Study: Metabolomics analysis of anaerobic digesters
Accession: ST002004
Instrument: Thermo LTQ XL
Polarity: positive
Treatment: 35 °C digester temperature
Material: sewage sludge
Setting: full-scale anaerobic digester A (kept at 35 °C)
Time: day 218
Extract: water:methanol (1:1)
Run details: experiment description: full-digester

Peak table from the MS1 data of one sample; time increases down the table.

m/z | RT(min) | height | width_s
114.091 | 5.74 | 1.7e4 | 5
105.042 | 5.74 | 1.5e4 | 33
198.922 | 5.74 | 1.2e4 | 51
289.113 | 5.74 | 1.0e4 | 30
65.019 | 5.75 | 1.2e4 | 29
184.928 | 5.75 | 1.2e4 | 5
240.065 | 5.75 | 7.9e3 | 21
81.044 | 5.78 | 8.8e3 | 50
388.254 | 5.80 | 5.6e4 | 46
502.373 | 5.80 | 1.4e4 | 31
89.079 | 5.80 | 8.8e3 | 25
307.036 | 5.81 | 1.4e4 | 38
127.086 | 5.81 | 8.3e3 | 7
165.113 | 5.84 | 2.2e4 | 13
181.028 | 5.84 | 1.2e4 | 6
113.045 | 5.84 | 1.1e4 | 54
458.349 | 5.84 | 1.0e4 | 5
286.124 | 5.84 | 8.8e3 | 10
378.321 | 5.86 | 9.7e3 | 12
284.222 | 5.86 | 9.0e3 | 31
270.083 | 5.86 | 8.7e3 | 50
268.097 | 5.87 | 3.2e4 | 5
129.102 | 5.87 | 1.3e4 | 32
415.324 | 5.87 | 1.1e4 | 12
168.068 | 5.87 | 9.9e3 | 33
113.046 | 5.87 | 9.7e3 | 14
244.190 | 5.87 | 9.6e3 | 16
168.933 | 5.87 | 8.8e3 | 15
166.097 | 5.87 | 8.7e3 | 56
389.062 | 5.89 | 7.8e3 | 27
137.045 | 5.90 | 3.7e5 | 9
60.044 | 5.92 | 3.4e5 | 5
406.202 | 5.92 | 1.4e4 | 30
371.298 | 5.92 | 9.4e3 | 75
288.117 | 5.93 | 1.3e4 | 29
286.127 | 5.93 | 9.0e3 | 14
269.106 | 5.93 | 8.7e3 | 20
165.109 | 5.95 | 2.6e4 | 26
286.107 | 5.95 | 2.6e4 | 11
286.130 | 5.95 | 9.3e3 | 8
300.965 | 5.95 | 8.3e3 | 46
286.121 | 5.96 | 2.5e4 | 19
145.097 | 5.96 | 1.5e4 | 42
239.106 | 5.96 | 8.6e3 | 20
60.044 | 5.98 | 3.2e5 | 4
553.209 | 5.99 | 2.0e4 | 24
267.172 | 5.99 | 9.4e3 | 40
122.096 | 5.99 | 8.3e3 | 26
112.050 | 6.01 | 2.1e5 | 5
146.980 | 6.01 | 4.5e4 | 51
386.238 | 6.01 | 2.1e4 | 37
140.001 | 6.01 | 2.0e4 | 16
571.219 | 6.01 | 1.3e4 | 15
326.067 | 6.01 | 1.2e4 | 35
95.024 | 6.01 | 9.1e3 | 21
223.038 | 6.01 | 8.9e3 | 11
144.982 | 6.02 | 1.4e5 | 32
74.096 | 6.02 | 7.2e4 | 77
105.042 | 6.02 | 2.4e4 | 26
129.065 | 6.02 | 2.1e4 | 43
364.091 | 6.02 | 1.5e4 | 26
404.249 | 6.02 | 1.4e4 | 37
433.283 | 6.02 | 1.0e4 | 21
70.048 | 6.02 | 8.2e3 | 56
60.044 | 6.04 | 3.0e5 | 5
302.305 | 6.04 | 3.6e4 | 52
112.895 | 6.04 | 1.7e4 | 14
482.405 | 6.04 | 1.4e4 | 9
326.068 | 6.04 | 1.4e4 | 26
554.210 | 6.04 | 1.1e4 | 11
289.109 | 6.04 | 8.1e3 | 6
441.343 | 6.05 | 2.0e4 | 15
142.017 | 6.05 | 1.3e4 | 8
515.243 | 6.07 | 3.8e4 | 10
166.072 | 6.07 | 1.9e4 | 28
152.056 | 6.10 | 3.3e5 | 7
324.069 | 6.10 | 2.1e5 | 39
200.902 | 6.10 | 1.3e4 | 36
222.097 | 6.10 | 1.0e4 | 18
120.966 | 6.10 | 8.8e3 | 6
206.024 | 6.12 | 9.0e3 | 25
214.988 | 6.13 | 8.7e3 | 27
424.363 | 6.13 | 8.5e3 | 10
113.071 | 6.15 | 2.8e4 | 8
286.107 | 6.15 | 1.7e4 | 14
79.990 | 6.15 | 1.4e4 | 11
164.106 | 6.15 | 1.1e4 | 13
258.181 | 6.18 | 9.9e3 | 11
303.308 | 6.18 | 9.2e3 | 51
179.972 | 6.19 | 8.5e3 | 9
200.023 | 6.21 | 9.2e3 | 35
204.086 | 6.21 | 8.5e3 | 26
370.331 | 6.22 | 2.3e4 | 33
112.895 | 6.22 | 2.1e4 | 17
274.268 | 6.22 | 9.0e3 | 9
394.352 | 6.24 | 8.7e3 | 10
358.368 | 6.24 | 7.9e3 | 30
105.042 | 6.25 | 1.3e4 | 8
114.892 | 6.25 | 7.5e3 | 16
328.321 | 6.27 | 1.2e4 | 15
438.380 | 6.27 | 1.1e4 | 8
242.284 | 6.28 | 1.7e4 | 39
120.966 | 6.28 | 1.0e4 | 7
138.091 | 6.28 | 1.0e4 | 12
165.109 | 6.30 | 3.7e4 | 12
325.072 | 6.31 | 1.1e4 | 18
104.992 | 6.33 | 5.9e4 | 8
74.096 | 6.33 | 5.9e4 | 10
96.921 | 6.33 | 1.8e4 | 33
113.054 | 6.33 | 1.4e4 | 15
274.281 | 6.33 | 1.3e4 | 12
274.265 | 6.33 | 1.2e4 | 14
340.144 | 6.33 | 1.0e4 | 20
113.071 | 6.36 | 3.4e4 | 30
344.228 | 6.36 | 8.2e3 | 29
64.015 | 6.37 | 3.5e5 | 18
60.044 | 6.37 | 2.6e5 | 7
74.096 | 6.37 | 6.5e4 | 12
432.280 | 6.37 | 5.5e4 | 20
120.966 | 6.37 | 3.0e4 | 10
136.940 | 6.37 | 1.6e4 | 14
453.208 | 6.37 | 1.4e4 | 9
164.106 | 6.37 | 1.2e4 | 6
513.203 | 6.37 | 1.1e4 | 25
419.276 | 6.37 | 9.0e3 | 44
437.236 | 6.37 | 9.0e3 | 14
195.122 | 6.37 | 8.7e3 | 24
300.201 | 6.37 | 7.9e3 | 7
228.098 | 6.39 | 3.0e5 | 25
339.141 | 6.39 | 6.8e4 | 15
165.109 | 6.39 | 3.8e4 | 7
111.066 | 6.39 | 2.1e4 | 6
411.321 | 6.39 | 1.1e4 | 10
269.100 | 6.39 | 1.0e4 | 24
164.113 | 6.42 | 1.2e4 | 13
455.351 | 6.42 | 9.9e3 | 7
286.150 | 6.43 | 3.1e4 | 17
430.264 | 6.43 | 1.8e4 | 21
114.091 | 6.43 | 1.6e4 | 33
79.989 | 6.45 | 2.8e5 | 5
448.275 | 6.45 | 1.7e4 | 19
99.055 | 6.45 | 8.0e3 | 11
491.319 | 6.45 | 7.9e3 | 5
495.193 | 6.46 | 2.6e4 | 12
266.053 | 6.46 | 2.4e4 | 27
326.157 | 6.46 | 1.6e4 | 32
471.182 | 6.46 | 1.1e4 | 14
469.336 | 6.46 | 8.3e3 | 6
455.188 | 6.48 | 1.3e5 | 15
475.315 | 6.48 | 1.6e4 | 5
319.303 | 6.49 | 8.8e3 | 25
124.086 | 6.51 | 2.3e4 | 42
379.147 | 6.51 | 9.6e3 | 24
378.321 | 6.51 | 7.9e3 | 8
469.203 | 6.52 | 1.1e4 | 24
60.063 | 6.52 | 8.3e3 | 20
250.080 | 6.52 | 7.8e3 | 18
451.193 | 6.52 | 7.6e3 | 22
254.175 | 6.55 | 4.8e4 | 16
455.349 | 6.55 | 2.9e4 | 16
498.400 | 6.55 | 1.0e4 | 22
60.044 | 6.57 | 3.1e5 | 12
190.012 | 6.57 | 1.5e4 | 13
475.300 | 6.57 | 1.2e4 | 14
307.063 | 6.58 | 1.7e4 | 12
553.209 | 6.58 | 1.4e4 | 14
183.062 | 6.58 | 1.2e4 | 30
453.324 | 6.58 | 1.1e4 | 14
454.346 | 6.60 | 2.6e5 | 14
475.309 | 6.60 | 2.9e4 | 14
453.354 | 6.60 | 1.3e4 | 8
478.334 | 6.60 | 1.0e4 | 14
493.296 | 6.61 | 3.7e4 | 13
290.086 | 6.61 | 3.7e4 | 21
475.337 | 6.61 | 3.6e4 | 12
153.053 | 6.61 | 1.2e4 | 25
255.178 | 6.61 | 8.4e3 | 6
511.395 | 6.63 | 1.7e5 | 19
476.317 | 6.63 | 1.6e4 | 10
475.025 | 6.63 | 9.3e3 | 12
475.625 | 6.63 | 8.2e3 | 14
391.284 | 6.63 | 7.9e3 | 17
306.060 | 6.64 | 1.7e5 | 27
326.378 | 6.64 | 1.4e4 | 10
459.350 | 6.64 | 1.1e4 | 21
60.044 | 6.66 | 3.1e5 | 5
165.109 | 6.66 | 2.8e4 | 5
223.074 | 6.66 | 1.0e4 | 38
535.199 | 6.66 | 9.9e3 | 15
81.044 | 6.66 | 8.2e3 | 19
325.073 | 6.66 | 7.8e3 | 5
453.333 | 6.67 | 1.7e4 | 10
453.359 | 6.67 | 1.6e4 | 9
365.178 | 6.67 | 1.2e4 | 23
152.060 | 6.67 | 1.2e4 | 15
302.268 | 6.69 | 1.7e4 | 15
308.058 | 6.69 | 1.3e4 | 26
494.299 | 6.69 | 1.0e4 | 13
326.067 | 6.69 | 8.7e3 | 16
81.988 | 6.69 | 8.6e3 | 5
